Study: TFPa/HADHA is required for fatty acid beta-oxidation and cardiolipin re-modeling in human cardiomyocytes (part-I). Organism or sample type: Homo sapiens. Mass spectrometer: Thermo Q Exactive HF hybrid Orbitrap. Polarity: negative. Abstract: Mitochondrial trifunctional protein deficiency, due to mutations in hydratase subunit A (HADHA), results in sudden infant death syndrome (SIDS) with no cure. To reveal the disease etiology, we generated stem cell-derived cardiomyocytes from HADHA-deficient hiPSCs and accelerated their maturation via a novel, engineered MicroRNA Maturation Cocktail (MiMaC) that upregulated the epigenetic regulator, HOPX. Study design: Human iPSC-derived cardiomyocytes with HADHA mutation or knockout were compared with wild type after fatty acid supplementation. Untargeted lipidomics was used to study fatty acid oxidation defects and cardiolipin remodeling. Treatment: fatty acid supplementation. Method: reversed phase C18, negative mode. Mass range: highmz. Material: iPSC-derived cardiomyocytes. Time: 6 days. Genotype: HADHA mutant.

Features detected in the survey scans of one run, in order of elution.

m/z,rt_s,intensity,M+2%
1523.8772,487,8.8e4,-
1573.9238,487,6.7e4,-
1462.9124,487,5.3e4,-
1630.9205,487,4.9e4,-
1556.9350,487,9.5e4,-
1384.9424,487,4.6e4,-
1454.4305,487,1.1e5,-
1614.9141,487,5.0e4,-
1534.9433,487,1.1e5,-
1620.9335,487,8.8e4,-
1629.9283,487,8.8e4,-
1522.8844,487,8.7e4,-
1567.9209,487,8.7e4,-
1564.9015,487,6.1e4,-
1460.4594,488,6.4e4,-
1390.8935,489,8.9e4,-
1540.9502,489,4.1e4,-
1613.9252,489,8.9e4,-
1469.4411,490,1.1e5,-
1476.9199,490,8.8e4,-
1523.9986,490,1.0e5,-
1391.8981,491,1.0e5,-
1383.8622,491,1.1e5,-
1390.8921,491,5.7e4,-
1459.9500,491,8.5e4,-
1564.9011,492,8.6e4,-
1540.9500,492,6.1e4,-
1560.9092,492,3.4e4,-
1649.9138,493,4.8e4,85
1611.9075,493,1.0e5,-
1431.9351,493,9.5e4,-
1613.9199,493,9.1e4,-
1510.9420,493,7.7e4,-
1595.9792,493,6.8e4,-
1569.8841,493,6.3e4,-
1587.8673,493,5.4e4,-
1715.9448,493,4.6e4,-
1507.9236,493,4.5e4,-
1702.9461,493,4.5e4,-
1460.9566,493,4.3e4,-
1522.8818,493,4.2e4,-
1603.8856,493,3.8e4,-
1524.9026,493,2.7e4,-
1696.9275,493,2.6e4,-
1489.9266,494,2.4e4,-
1589.9130,494,3.5e4,-
1687.9061,494,2.8e4,-
1520.9595,494,1.0e5,-
1636.9317,494,8.5e4,-
1479.9860,494,4.8e4,-
1695.9068,494,2.7e4,-
1642.9305,494,2.6e4,-
1612.8822,494,6.3e4,-
1480.4461,494,5.1e4,-
1480.9595,494,3.4e4,-
1483.9514,494,2.3e4,-
1717.9192,495,3.1e4,-
1560.9634,495,6.6e4,-
1713.9314,495,2.5e4,-
1604.9221,495,2.0e4,-
1511.9367,495,1.2e5,-
1473.7592,495,1.0e5,-
1655.9572,495,6.1e4,-
1647.9602,495,5.3e4,-
1493.4519,495,5.1e4,-
1535.9555,495,4.6e4,-
1596.8904,495,4.3e4,-
1681.9504,495,3.6e4,-
1591.9248,495,3.6e4,-
1665.9226,495,3.2e4,-
1727.9610,495,3.1e4,-
1695.8961,495,2.8e4,-
1720.9118,495,2.8e4,-
1514.9398,495,2.6e4,-
1686.9115,495,2.3e4,-
1222.9117,495,2.0e4,-
1593.9325,496,6.6e4,-
1346.9207,496,3.6e4,-
1621.9842,496,3.1e4,-
1678.9244,496,2.8e4,-
1736.9522,496,2.5e4,-
1497.1888,496,2.0e4,-
1494.4576,496,3.2e4,-
1718.9233,496,2.5e4,-
1648.9556,496,2.0e4,-
1513.9370,496,5.4e4,-
1566.9572,496,2.8e4,-
1474.2019,497,1.0e5,-
1640.9229,497,5.4e4,-
1345.9172,497,4.2e4,-
1622.9867,497,3.6e4,-
1474.3349,497,2.8e4,-
1590.9210,497,2.7e4,-
1714.9302,497,2.1e4,-
1677.9377,497,4.5e4,-
1721.9240,497,3.3e4,-
1561.9628,497,2.8e4,-
1693.9011,497,2.5e4,-
1565.9581,497,8.5e4,-
1576.9122,497,6.3e4,-
1658.9223,497,3.1e4,-
1667.9285,497,2.5e4,-
1598.9061,497,2.4e4,-
1592.9186,497,2.1e4,-
1599.9499,497,9.8e4,61
1645.9528,497,9.7e4,-
1512.9400,497,8.0e4,-
1638.9065,497,7.6e4,-
1460.9574,497,5.3e4,-
1631.9142,497,5.2e4,-
1622.0015,497,5.0e4,-
1615.8938,497,3.7e4,-
1616.9196,497,3.3e4,-
1536.9540,497,3.0e4,-
1728.9572,497,2.9e4,-
1475.3370,497,2.6e4,-
1682.9522,497,2.5e4,-
1585.9443,497,2.5e4,-
1765.9322,497,2.1e4,-
1347.9195,497,1.6e4,-
1595.8954,497,3.5e4,-
1735.9457,497,2.8e4,-
1722.9305,497,2.5e4,-
1489.3542,498,1.1e5,-
1557.9246,498,1.0e5,-
1653.9525,498,1.0e5,-
1460.3380,498,9.5e4,98
1469.3675,498,9.4e4,-
1637.9278,498,9.2e4,-
1575.9154,498,8.0e4,-
1475.1559,498,7.6e4,-
1662.9484,498,6.3e4,-
1597.8958,498,5.5e4,-
1547.9098,498,4.4e4,-
1491.3512,498,4.4e4,-
1675.9382,498,4.3e4,-
1633.9530,498,4.3e4,-
1694.8989,498,3.7e4,-
1465.3318,498,3.7e4,-
1656.9479,498,3.2e4,-
1417.9136,498,2.8e4,-
1744.9295,498,2.5e4,-
1697.8916,498,2.4e4,-
1741.9627,498,2.3e4,-
1705.9092,498,2.1e4,-
1525.9198,498,2.1e4,-
1739.9160,498,2.0e4,-
1730.9349,498,1.9e4,-
1429.9521,498,1.8e4,-
1623.9085,498,1.7e4,-
1671.9231,498,1.6e4,-
1500.1517,498,1.6e4,57
1691.9111,498,1.6e4,-
1367.8989,498,1.5e4,-
1486.3542,498,7.6e4,-
1541.9445,498,3.3e4,-
1617.9118,498,1.8e4,-
1609.9298,498,2.3e4,-
1463.3366,498,9.0e4,-
1487.3574,498,8.9e4,-
1490.3515,498,7.3e4,-
1459.3355,498,5.8e4,-
1542.9308,498,3.1e4,-
1763.9356,498,1.8e4,-
1716.9437,498,1.7e4,-
1373.9404,499,9.9e4,11
1515.9068,499,2.9e4,-
1632.9175,499,2.2e4,-
1492.3523,499,2.1e4,-
1456.9752,499,2.0e4,-
1449.1835,499,1.8e4,-
1699.8689,499,1.5e4,-
1279.9985,499,1.7e4,-
1393.9141,499,1.0e5,-
1268.8538,499,3.9e4,-
1526.9303,499,2.2e4,-
1740.9223,499,1.6e4,-
1447.7528,499,1.6e4,-
1294.8693,500,4.4e4,-
1585.8633,500,1.6e4,-
1547.9241,500,2.0e4,-
1455.9735,500,2.0e4,-
1296.8790,500,1.6e4,-
1269.8558,500,2.9e4,-
1652.9217,502,1.7e4,-
1607.9628,502,4.4e4,-
1584.9579,502,4.0e4,-
1441.9136,502,3.7e4,-
1545.9735,502,2.9e4,-
1482.9227,502,2.6e4,-
1626.9691,502,2.0e4,-
1477.8899,503,6.1e4,71
1590.9674,503,2.3e4,-
1666.9304,503,1.8e4,-
1606.9613,503,6.5e4,-
1484.9677,503,5.5e4,-
1597.9693,503,4.2e4,-
1686.9876,503,2.7e4,-
1667.9200,503,2.6e4,-
1655.9564,503,2.4e4,-
1402.9642,503,2.1e4,-
1719.9091,503,1.9e4,-
1671.9692,503,1.9e4,-
1222.9105,503,1.7e4,-
1669.9266,503,1.7e4,-
1688.9477,503,1.5e4,-
1713.9286,504,1.6e4,-
1570.9199,504,2.5e4,-
1682.9536,504,1.6e4,-
1483.9624,504,6.2e4,-
1544.9374,504,3.9e4,-
1335.3446,504,3.6e4,-
1645.9552,504,3.5e4,-
1633.9431,504,3.3e4,-
1598.9698,504,3.2e4,-
1594.9359,504,2.3e4,-
1481.8988,504,2.2e4,-
1621.9074,504,2.2e4,-
1745.9313,504,1.8e4,-
1644.8836,504,1.7e4,-
1340.3419,504,1.5e4,-
1509.9426,505,1.1e5,-
1595.9369,505,8.1e4,-
1585.9032,505,6.9e4,-
1515.9416,505,6.8e4,-
1605.9648,505,6.0e4,-
1478.9948,505,5.7e4,-
1336.3443,505,5.1e4,76
1583.9440,505,5.1e4,-
1588.8829,505,5.0e4,-
1543.9544,505,4.9e4,-
1625.9247,505,4.7e4,67
1653.9585,505,4.7e4,-
1663.9357,505,4.4e4,-
1679.9603,505,4.3e4,-
1485.9645,505,4.0e4,-
1660.9767,505,3.9e4,-
1561.8657,505,3.8e4,-
1678.9359,505,3.5e4,-
1691.9540,505,2.8e4,-
1349.3595,505,2.7e4,-
1601.9373,505,2.6e4,-
1541.9157,505,2.6e4,-
1572.9660,505,7.1e4,-
1668.9155,505,2.5e4,-
1630.9102,505,2.4e4,-
1693.9122,505,2.2e4,-
1560.9587,505,2.2e4,-
1643.8874,505,2.0e4,-
1545.8711,505,1.9e4,-
1485.9489,505,3.8e4,-
1430.9805,505,2.7e4,-
1506.9028,505,1.1e5,-
1596.9414,505,8.5e4,-
1424.2326,505,3.3e4,-
1565.8674,505,1.6e4,-
1353.3519,505,1.5e4,-
1603.9397,505,8.5e4,-
1587.9069,505,5.7e4,-
1590.9056,505,4.1e4,-
1677.9392,505,3.9e4,-
1562.8674,505,3.3e4,-
1443.4375,505,2.0e4,-
1468.4487,505,1.7e4,-
1618.9213,505,1.7e4,-
1461.9044,506,3.8e4,-
1592.9114,506,1.9e4,-
1507.9096,506,6.5e4,-
1510.9460,506,5.5e4,-
1589.8970,506,5.1e4,-
1526.9013,506,4.1e4,-
1632.9430,506,3.3e4,-
1671.9091,506,3.0e4,-
1426.1397,506,2.8e4,-
1424.1740,506,1.1e5,-
1423.7577,506,9.9e4,-
1559.9572,506,5.1e4,-
1543.9206,506,4.4e4,-
1512.9563,506,4.1e4,-
1423.6994,506,3.5e4,-
1614.9092,507,5.4e4,-
1425.7652,507,4.0e4,-
1379.9870,507,3.4e4,-
1457.4551,507,2.8e4,-
1694.9174,507,2.7e4,-
1611.9313,507,8.4e4,-
1638.9432,507,6.0e4,-
1641.9264,507,3.2e4,-
1606.9318,507,3.0e4,-
1653.9375,507,6.2e4,-
1546.8871,507,4.2e4,-
1651.9275,507,4.2e4,-
1560.9564,507,3.4e4,-
1458.9549,507,3.3e4,-
1573.8981,507,3.3e4,-
1591.8943,507,3.3e4,-
1456.4505,507,6.3e4,-
1608.9328,507,3.8e4,-
1703.9483,507,2.2e4,-
1550.9300,508,1.0e5,-
1598.9980,508,8.3e4,-
1613.9271,508,6.5e4,-
1571.8864,508,5.6e4,-
1524.9061,509,6.3e4,-
1537.9760,509,5.8e4,-
1478.4373,509,5.7e4,-
1565.9258,509,8.9e4,-
1615.9430,509,8.7e4,-
1452.7770,509,8.4e4,-
1449.6452,509,7.8e4,-
1525.9035,509,7.1e4,-
1451.3804,509,5.0e4,-
1765.2448,509,3.5e4,-
1450.3157,510,1.1e5,-
1490.9392,510,5.7e4,-
1623.9525,510,8.4e4,-
1406.9212,510,5.1e4,-
1552.9183,510,8.0e4,-
1461.4730,510,5.4e4,-
1407.9303,511,6.4e4,-
1489.9365,511,1.0e5,-
1471.4493,511,3.6e4,-
1525.9036,512,1.9e4,-
1456.9958,512,1.1e5,-
1385.9488,512,1.1e5,-
1569.9373,512,1.0e5,-
1616.9316,512,8.5e4,-
1567.9316,512,7.9e4,-
1571.8886,512,7.2e4,-
1597.9834,512,7.2e4,-
1511.9539,512,7.1e4,-
1703.9468,512,5.9e4,-
1436.9634,512,5.1e4,-
1434.9618,512,9.6e4,-
1613.9296,512,7.7e4,-
1605.8985,512,3.1e4,-
1550.9276,513,1.0e5,-
1576.9485,513,1.0e5,-
1612.9230,513,8.6e4,-
1413.9687,513,7.7e4,-
1482.4647,513,6.9e4,-
1587.8768,513,4.8e4,-
1652.9338,513,4.4e4,78
1592.9194,513,4.6e4,-
1633.9142,513,4.2e4,-
1607.9115,513,4.2e4,-
1472.4657,513,3.1e4,-
1611.9202,514,1.1e5,-
1572.8933,514,7.4e4,-
1651.9277,514,5.1e4,-
1632.9517,514,4.5e4,-
1658.9474,514,3.7e4,-
1704.9551,514,3.7e4,-
1644.9386,514,3.4e4,-
1679.9581,514,3.7e4,-
1617.9201,514,3.7e4,-
1568.9519,514,2.8e4,-
1589.8859,514,3.6e4,-
1717.9605,514,3.1e4,-
1660.9542,514,2.1e4,-
1575.9670,514,1.1e5,-
1639.9421,514,8.2e4,-
1642.9359,514,5.5e4,-
1481.9948,514,4.1e4,-
1632.9289,514,3.8e4,-
1721.9341,514,3.0e4,-
1738.9764,514,2.3e4,-
1765.9218,515,2.3e4,-
1698.9158,515,2.3e4,-
1637.9473,515,1.2e5,-
1475.7764,515,1.0e5,40
1656.9752,515,8.4e4,-
1432.9775,515,7.4e4,-
1433.9498,515,6.1e4,-
1578.9371,515,5.9e4,-
1515.9479,515,5.6e4,-
1477.1766,515,4.9e4,-
1603.9681,515,4.5e4,-
1633.9381,515,4.4e4,-
1624.0053,515,4.0e4,-
1476.2779,515,3.3e4,-
1695.9134,515,3.3e4,-
1476.7175,515,3.2e4,-
1737.9677,515,3.0e4,-
1681.9447,515,2.8e4,-
1594.9446,515,2.7e4,-
1724.9406,515,2.5e4,-
1590.8758,515,2.0e4,-
1414.9795,515,1.8e4,-
1586.9646,516,2.4e4,-
1719.9349,516,3.2e4,-
1601.9650,516,9.6e4,-
1431.9700,516,7.6e4,-
1657.9784,516,5.2e4,-
1595.9469,516,4.7e4,-
1604.9629,516,4.2e4,-
1729.9759,516,3.1e4,51
1475.7135,516,3.0e4,-
1538.9667,516,2.9e4,-
1495.4730,516,2.8e4,-
